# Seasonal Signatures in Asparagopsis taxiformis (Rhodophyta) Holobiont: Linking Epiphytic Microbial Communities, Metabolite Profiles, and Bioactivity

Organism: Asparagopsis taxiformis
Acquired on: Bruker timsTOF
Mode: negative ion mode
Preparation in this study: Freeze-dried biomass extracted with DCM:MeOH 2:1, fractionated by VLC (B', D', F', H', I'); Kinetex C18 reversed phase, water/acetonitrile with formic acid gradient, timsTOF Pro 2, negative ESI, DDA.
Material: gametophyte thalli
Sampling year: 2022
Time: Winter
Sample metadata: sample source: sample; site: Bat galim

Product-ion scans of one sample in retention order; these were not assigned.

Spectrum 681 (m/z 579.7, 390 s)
126.9; 10000

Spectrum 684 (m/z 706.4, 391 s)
126.9; 10000
250.7; 3713
252.8; 2920
374.7; 3069
387.8; 2476
452.7; 5444
466.7; 1881

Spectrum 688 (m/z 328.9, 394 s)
172.8; 10000

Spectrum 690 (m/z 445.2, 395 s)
126.9; 10000

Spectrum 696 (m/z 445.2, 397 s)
126.9; 10000
300.2; 6826

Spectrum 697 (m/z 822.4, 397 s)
126.9; 10000
290.8; 2227
310.8; 1891
408.7; 2605
410.7; 5166
411.7; 1765
412.7; 6553
414.7; 2522
452.7; 1597
492.6; 1597
502.7; 3909
504.7; 1681
603.7; 1932
604.7; 3193
606.7; 2942

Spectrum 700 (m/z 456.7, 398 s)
126.9; 10000
157.8; 3135

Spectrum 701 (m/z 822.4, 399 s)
126.9; 9668
408.7; 3726
410.7; 6885
412.7; 10000
413.7; 1792
496.6; 2688
504.7; 2311
506.7; 1840
602.7; 1746
604.7; 3916
606.7; 2783
822.4; 3020

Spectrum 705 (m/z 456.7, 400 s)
214.9; 10000

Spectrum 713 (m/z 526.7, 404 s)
126.9; 10000
516.5; 1642

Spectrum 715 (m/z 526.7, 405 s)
126.9; 10000

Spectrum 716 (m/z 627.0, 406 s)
126.9; 8589
172.8; 1647
334.7; 1569
509.0; 1686
511.1; 3804
547.0; 6509
553.0; 1726
593.0; 1960
627.0; 10000
